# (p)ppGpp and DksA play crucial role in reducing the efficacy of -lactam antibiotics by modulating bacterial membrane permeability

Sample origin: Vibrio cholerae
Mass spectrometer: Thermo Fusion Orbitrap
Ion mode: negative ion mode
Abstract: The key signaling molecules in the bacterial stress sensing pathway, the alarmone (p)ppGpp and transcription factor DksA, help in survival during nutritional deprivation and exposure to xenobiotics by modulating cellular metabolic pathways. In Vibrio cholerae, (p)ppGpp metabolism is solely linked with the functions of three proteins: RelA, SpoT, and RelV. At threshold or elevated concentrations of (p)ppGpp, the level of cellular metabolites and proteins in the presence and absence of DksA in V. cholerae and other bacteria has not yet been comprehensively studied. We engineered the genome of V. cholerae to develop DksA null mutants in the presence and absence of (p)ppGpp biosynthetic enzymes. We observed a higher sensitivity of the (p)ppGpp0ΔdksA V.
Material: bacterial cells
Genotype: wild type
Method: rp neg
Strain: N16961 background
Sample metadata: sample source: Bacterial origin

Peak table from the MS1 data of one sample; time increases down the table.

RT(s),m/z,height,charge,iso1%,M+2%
348,147.9399,4.1e3,-,-,-
348,386.8594,3.1e3,-,-,-
348,130.9790,2.8e3,-,-,-
350,111.0198,2.9e4,-,-,-
350,324.9428,6.2e3,-,-,-
350,101.9408,3.8e3,-,-,-
352,197.0432,3.3e4,-,-,-
352,214.0333,1.1e4,-,-,-
352,267.0100,4.5e3,-,-,-
352,269.8379,4.0e3,-,-,-
352,88.9879,3.9e3,-,-,-
352,159.9862,3.9e3,-,-,-
352,76.9878,3.9e3,-,-,-
352,174.8288,3.8e3,-,-,-
352,179.0349,3.6e3,-,-,-
352,195.8552,3.3e3,-,-,-
352,222.9495,3.1e3,-,-,-
352,101.9336,2.9e3,-,-,-
354,90.9935,2.0e4,-,-,-
354,112.9990,1.6e4,-,-,-
354,223.8396,5.0e3,-,-,-
354,365.8837,3.9e3,-,-,-
354,418.9160,3.6e3,-,-,-
354,112.9706,3.0e3,-,-,-
354,215.9218,2.9e3,-,-,-
355,143.0712,1.2e4,-,-,-
355,273.0341,7.1e3,-,-,-
355,342.9478,4.1e3,-,-,-
355,149.0030,3.2e3,-,-,-
355,310.8578,3.1e3,-,-,-
355,123.0198,2.9e3,-,-,-
357,90.9929,2.1e4,-,-,-
357,137.0243,2.0e4,-,-,-
357,91.0136,1.5e4,-,-,-
357,207.9761,5.8e3,-,-,-
357,469.8400,4.9e3,-,-,-
357,650.8686,4.4e3,-,-,-
357,268.0440,3.8e3,-,-,-
357,235.8582,3.3e3,-,-,-
357,289.9344,3.2e3,-,-,-
357,186.9340,3.1e3,-,-,-
357,98.9557,3.1e3,-,-,-
357,133.0140,3.1e3,-,-,-
357,146.9441,3.0e3,-,-,-
357,139.0148,3.0e3,-,-,-
359,117.0192,3.5e4,-,-,-
359,116.0351,3.2e4,-,-,-
359,91.0115,1.5e4,-,-,-
359,184.0696,1.0e4,-,-,-
359,443.8311,4.0e3,-,-,-
359,508.8768,3.9e3,-,-,-
359,136.0402,3.7e3,-,-,-
359,85.0293,3.1e3,-,-,-
359,456.8791,2.6e3,-,-,-
359,527.8720,2.6e3,-,-,-
359,364.8779,2.4e3,-,-,-
361,110.9756,4.2e3,-,-,-
361,112.0038,3.9e3,-,-,-
361,203.8863,3.2e3,-,-,-
361,192.9324,2.9e3,-,-,-
361,230.9000,2.5e3,-,-,-
363,139.0763,3.3e4,-,-,-
363,232.1191,1.1e4,-,-,-
363,236.9993,4.6e3,-,-,-
363,392.8684,4.3e3,-,-,-
363,150.9987,3.2e3,-,-,-
363,306.9241,3.1e3,-,-,-
363,250.8842,3.1e3,-,-,-
364,259.1301,1.5e4,-,-,-
364,806.1324,1.4e4,-,-,-
364,617.2245,3.7e3,-,-,-
364,223.9630,3.5e3,-,-,-
364,307.8960,3.0e3,-,-,-
364,163.8394,2.6e3,-,-,-
366,91.0142,2.0e4,-,-,-
366,126.8809,1.2e4,-,-,-
366,92.0097,3.1e3,-,-,-
366,161.8424,2.8e3,-,-,-
368,270.9710,6.4e3,-,-,-
368,195.8109,3.4e3,-,-,-
368,74.0246,2.7e3,-,-,-
370,320.8865,1.1e4,-,-,-
370,114.9896,8.3e3,-,-,-
370,460.8559,4.7e3,-,-,-
370,224.9993,4.6e3,-,-,-
370,203.9368,4.0e3,-,-,-
370,324.9082,4.0e3,-,-,-
370,256.9207,3.3e3,-,-,-
370,161.8756,3.3e3,-,-,-
370,356.9198,3.3e3,-,-,-
370,276.9240,2.7e3,-,-,-
371,165.0191,1.2e4,-,-,-
371,90.9954,1.1e4,-,-,-
371,181.0717,3.3e3,-,-,-
371,565.0486,2.9e3,-,-,-
371,147.9418,2.6e3,-,-,-
371,330.8993,2.4e3,-,-,-
371,269.0057,2.4e3,-,-,-
373,214.0334,1.7e4,-,-,-
373,265.0307,7.2e3,-,-,-
373,289.8857,3.9e3,-,-,-
373,162.9397,3.8e3,-,-,-
373,660.8247,3.0e3,-,-,-
373,241.8993,3.0e3,-,-,-
373,176.9520,2.8e3,-,-,-
373,193.9519,2.8e3,-,-,-
375,544.2264,1.1e4,-,-,-
375,598.6623,9.0e3,-,-,-
375,90.7737,6.2e3,-,-,-
375,201.0769,5.7e3,-,-,-
375,149.0242,5.2e3,-,-,-
375,143.8650,4.5e3,-,-,-
375,177.0404,4.1e3,-,-,-
375,233.0049,4.1e3,-,-,-
375,453.8675,3.9e3,-,-,-
375,193.0354,3.9e3,-,-,-
375,209.9491,3.8e3,-,-,-
375,142.9924,3.0e3,-,-,-
375,323.9006,2.6e3,-,-,-
377,130.9440,2.6e4,-,-,-
377,91.2350,9.5e3,-,-,-
377,242.9760,4.1e3,-,-,-
377,176.9602,4.1e3,-,-,-
377,224.9214,3.4e3,-,-,-
377,135.0311,2.8e3,-,-,-
378,175.0611,2.5e4,-,-,-
378,211.9181,7.5e3,-,-,-
378,172.0978,7.1e3,-,-,-
378,114.9896,6.9e3,-,-,-
378,146.9828,4.6e3,-,-,-
378,191.0197,4.1e3,-,-,-
378,298.8876,4.0e3,-,-,-
378,269.8452,3.5e3,-,-,-
378,192.9326,2.7e3,-,-,-
380,134.0471,3.4e4,-,-,-
380,90.9925,1.7e4,-,-,-
380,91.0137,1.3e4,-,-,-
380,91.0149,8.4e3,-,-,-
380,249.9051,3.8e3,-,-,-
382,92.0076,1.2e4,-,-,-
382,388.8914,4.8e3,-,-,-
382,233.8612,4.0e3,-,-,-
382,372.9020,3.5e3,-,-,-
382,156.0665,3.1e3,-,-,-
382,229.9373,2.9e3,-,-,-
382,226.9092,2.9e3,-,-,-
382,179.0561,2.9e3,-,-,-
384,596.6667,4.5e3,-,-,-
384,440.8895,4.5e3,-,-,-
384,172.9412,3.5e3,-,-,-
384,615.8444,3.0e3,-,-,-
384,324.8811,2.9e3,-,-,-
384,138.8600,2.7e3,-,-,-
386,96.9694,2.9e4,-,-,-
386,163.8972,5.1e3,-,-,-
386,197.8521,4.2e3,-,-,-
386,267.0099,3.8e3,-,-,-
386,68.9955,3.3e3,-,-,-
386,139.0399,3.1e3,-,-,-
386,606.6547,2.5e3,-,-,-
387,219.9516,6.1e3,-,-,-
387,169.0505,4.1e3,-,-,-
387,179.0349,3.7e3,-,-,-
387,126.9791,3.3e3,-,-,-
389,140.9860,1.2e4,-,-,-
389,198.9227,4.4e3,-,-,-
389,88.0120,4.2e3,-,-,-
389,173.1182,4.1e3,-,-,-
389,511.8531,4.1e3,-,-,-
391,438.8740,3.8e3,-,-,-
391,349.9122,3.8e3,-,-,-
393,91.0141,1.5e4,-,-,-
393,181.0717,4.2e3,-,-,-
393,572.8520,3.8e3,-,-,-
394,96.9599,2.5e4,-,-,-
394,250.1450,3.7e3,-,-,-
394,344.9114,3.1e3,-,-,-
394,320.9039,2.6e3,-,-,-
394,224.9214,2.6e3,-,-,-
394,91.0545,2.5e3,-,-,-
396,523.0852,2.0e4,-,-,-
396,136.8630,1.3e4,-,-,-
396,332.1619,6.4e3,-,-,-
396,238.9371,4.3e3,-,-,-
396,457.1132,4.2e3,-,-,-
396,222.9491,3.4e3,-,-,-
398,90.9951,1.2e4,-,-,-
398,248.8872,1.0e4,-,-,-
398,173.5487,5.6e3,-,-,-
398,142.9750,4.3e3,-,-,-
398,292.9869,3.1e3,-,-,-
398,134.9878,3.0e3,-,-,-
400,343.8937,1.2e4,-,-,-
400,91.0551,7.0e3,-,-,-
400,318.1490,5.0e3,-,-,-
400,299.0158,4.2e3,-,-,-
400,536.8843,3.8e3,-,-,-
400,272.9806,3.4e3,-,-,-
401,174.8288,4.3e3,-,-,-
401,150.9987,4.1e3,-,-,-
401,222.9503,3.8e3,-,-,-
401,147.9700,3.3e3,-,-,-
403,130.9440,2.6e4,-,-,-
403,471.2098,8.7e3,-,-,-
403,91.2350,7.7e3,-,-,-
403,176.9603,5.6e3,-,-,-
403,199.0976,5.6e3,-,-,-
403,298.9436,4.3e3,-,-,-
403,73.0293,4.3e3,-,-,-
403,485.8872,3.4e3,-,-,-
403,554.8908,2.6e3,-,-,-
405,159.0662,2.9e4,-,-,-
405,152.9784,1.9e4,-,-,-
405,192.9934,8.4e3,-,-,-
405,140.0352,4.4e3,-,-,-
405,276.9240,4.1e3,-,-,-
405,250.8842,3.4e3,-,-,-
405,101.9408,3.1e3,-,-,-
405,218.9345,3.1e3,-,-,-
407,141.0556,2.7e4,-,-,-
407,225.9267,4.7e3,-,-,-
407,162.9398,4.2e3,-,-,-
407,112.0038,4.2e3,-,-,-
407,242.9759,3.1e3,-,-,-
407,241.8993,2.6e3,-,-,-
409,507.8760,5.9e3,-,-,-
409,468.8970,5.4e3,-,-,-
409,269.8451,3.6e3,-,-,-
409,310.8578,3.3e3,-,-,-
409,122.8940,2.9e3,-,-,-
410,90.9928,1.8e4,-,-,-
410,85.0293,3.9e3,-,-,-
410,172.9413,3.6e3,-,-,-
410,203.9367,3.5e3,-,-,-
410,232.9350,3.5e3,-,-,-
410,375.8437,3.0e3,-,-,-
410,179.9811,2.9e3,-,-,-
412,91.0144,1.5e4,-,-,-
412,240.9109,5.6e3,-,-,-
412,145.9416,4.5e3,-,-,-
412,453.8678,4.2e3,-,-,-
412,127.8700,4.1e3,-,-,-
412,243.8994,3.2e3,-,-,-
412,151.0399,3.0e3,-,-,-
412,125.0243,2.7e3,-,-,-
412,201.0769,2.6e3,-,-,-
414,132.8677,3.4e4,-,-,-
414,96.9694,3.0e4,-,-,-
414,344.1829,6.6e3,-,-,-
414,204.9246,4.1e3,-,-,-
414,184.9503,3.7e3,-,-,-
414,92.0097,3.2e3,-,-,-
414,119.9074,2.7e3,-,-,-
416,187.9344,4.0e3,-,-,-
416,146.9437,3.1e3,-,-,-
416,447.9186,3.1e3,-,-,-
417,111.0198,2.6e4,-,-,-
417,213.0769,4.0e3,-,-,-
417,229.9372,3.8e3,-,-,-
417,112.9707,3.4e3,-,-,-
419,121.9439,2.3e4,-,-,-
419,516.2678,1.9e4,-,-,-
419,154.0145,1.1e4,-,-,-
419,101.9336,3.8e3,-,-,-
419,141.0187,3.5e3,-,-,-
419,333.8650,3.3e3,-,-,-
419,215.0926,2.9e3,-,-,-
419,432.8656,2.8e3,-,-,-
421,192.9288,2.0e4,-,-,-
421,112.9990,1.7e4,-,-,-
421,174.8284,5.0e3,-,-,-
421,146.9873,4.6e3,-,-,-
421,615.8440,4.5e3,-,-,-
421,230.9000,4.4e3,-,-,-
421,408.8872,3.4e3,-,-,-
421,279.8668,3.4e3,-,-,-
421,352.9877,3.2e3,-,-,-
421,537.8278,2.8e3,-,-,-
423,155.0712,1.2e4,-,-,-
423,547.8566,6.1e3,-,-,-
423,349.9123,4.2e3,-,-,-
423,424.9116,3.3e3,-,-,-
423,566.9038,3.3e3,-,-,-
423,203.9367,3.2e3,-,-,-
423,178.9043,3.1e3,-,-,-
423,324.9428,2.5e3,-,-,-
425,165.0193,2.4e4,-,-,-
425,153.0556,7.9e3,-,-,-
425,264.9346,6.8e3,-,-,-
425,169.0869,4.3e3,-,-,-
425,289.8857,3.8e3,-,-,-
425,595.8595,3.2e3,-,-,-
426,212.9792,1.3e4,-,-,-
426,113.0606,5.5e3,-,-,-
426,410.8650,4.9e3,-,-,-
426,588.8251,4.0e3,-,-,-
426,324.9082,3.6e3,-,-,-
426,171.0074,3.1e3,-,-,-
426,356.9247,2.5e3,-,-,-
428,375.1313,3.2e4,-,-,-
428,117.0192,3.1e4,-,-,-
428,411.8812,1.8e4,-,-,-
428,112.9995,1.3e4,-,-,-
428,91.0115,1.3e4,-,-,-
428,174.8288,4.9e3,-,-,-
428,361.8724,3.7e3,-,-,-
430,326.9035,3.4e4,-,-,-
430,401.2408,3.4e4,-,-,-
430,207.0121,2.8e4,-,-,-
430,136.8630,1.0e4,-,-,-
430,91.2351,5.2e3,-,-,-
430,318.8716,4.5e3,-,-,-
430,159.8786,3.9e3,-,-,-
432,168.9893,2.9e4,-,-,-
432,146.9233,1.3e4,-,-,-
432,90.7736,4.5e3,-,-,-
432,152.9967,4.0e3,-,-,-
433,448.1679,1.1e4,-,-,-
433,243.9471,4.8e3,-,-,-
433,214.9534,4.1e3,-,-,-
433,78.9588,3.9e3,-,-,-
433,201.8893,3.5e3,-,-,-
433,143.8650,3.4e3,-,-,-
435,244.9717,5.4e3,-,-,-
435,200.9981,4.6e3,-,-,-
435,172.9413,3.4e3,-,-,-
435,289.9343,3.3e3,-,-,-
437,199.0588,8.8e3,-,-,-
437,215.0925,5.3e3,-,-,-
437,149.0242,4.6e3,-,-,-
437,472.8337,4.4e3,-,-,-
437,147.0297,4.4e3,-,-,-
437,514.8203,4.3e3,-,-,-
437,582.8080,3.9e3,-,-,-
437,385.9390,3.3e3,-,-,-
437,232.9350,3.2e3,-,-,-
439,230.9559,2.5e4,-,-,-
439,167.0348,9.9e3,-,-,-
439,793.3268,7.2e3,-,-,-
439,234.9837,5.2e3,-,-,-
439,225.9267,4.6e3,-,-,-
439,388.8916,4.4e3,-,-,-
439,217.9524,4.1e3,-,-,-
439,127.8700,3.7e3,-,-,-
440,554.8908,3.5e3,-,-,-
440,656.8855,3.4e3,-,-,-
442,349.9122,4.7e3,-,-,-
442,536.8847,4.2e3,-,-,-
442,589.8428,3.3e3,-,-,-
444,231.9436,7.7e3,-,-,-
444,181.9766,5.9e3,-,-,-
444,444.8912,4.4e3,-,-,-
444,438.8743,3.0e3,-,-,-
446,328.2246,8.8e3,-,-,-
446,666.8416,4.9e3,-,-,-
446,374.8334,4.5e3,-,-,-
446,289.8857,3.6e3,-,-,-
446,193.0507,3.4e3,-,-,-
448,712.8430,1.3e4,-,-,-
448,91.2346,7.3e3,-,-,-
448,146.9828,4.5e3,-,-,-
448,163.8973,4.0e3,-,-,-
448,606.0749,3.1e3,-,-,-
448,355.0035,3.0e3,-,-,-
449,488.2551,1.7e4,-,-,-
449,209.0667,7.5e3,-,-,-
449,174.8282,5.8e3,-,-,-
449,118.9267,4.9e3,-,-,-
449,476.8744,4.1e3,-,-,-
449,151.0400,4.0e3,-,-,-
451,191.0137,9.6e3,-,-,-
451,154.9924,4.6e3,-,-,-
451,123.0279,4.2e3,-,-,-
451,147.9700,4.1e3,-,-,-
451,344.9114,4.1e3,-,-,-
451,88.0120,3.1e3,-,-,-
453,192.9288,2.0e4,-,-,-
453,282.9410,6.1e3,-,-,-
453,172.9412,4.6e3,-,-,-
453,113.9260,4.3e3,-,-,-
453,360.9744,3.1e3,-,-,-
455,88.0038,1.2e4,-,-,-
455,205.0294,5.6e3,-,-,-
455,200.9978,5.4e3,-,-,-
455,184.9503,4.0e3,-,-,-
455,537.8276,3.2e3,-,-,-
456,175.9594,1.2e4,-,-,-
456,440.8894,6.2e3,-,-,-
456,424.9115,4.2e3,-,-,-
456,417.8998,4.1e3,-,-,-
456,402.9852,3.7e3,-,-,-
456,209.9490,3.6e3,-,-,-
458,229.1559,1.2e4,-,-,-
458,179.0349,8.7e3,-,-,-
458,136.8630,8.6e3,-,-,-
458,249.9050,5.1e3,-,-,-
458,428.8715,4.7e3,-,-,-
458,222.9836,4.6e3,-,-,-
458,200.9195,4.5e3,-,-,-
458,252.9942,3.4e3,-,-,-
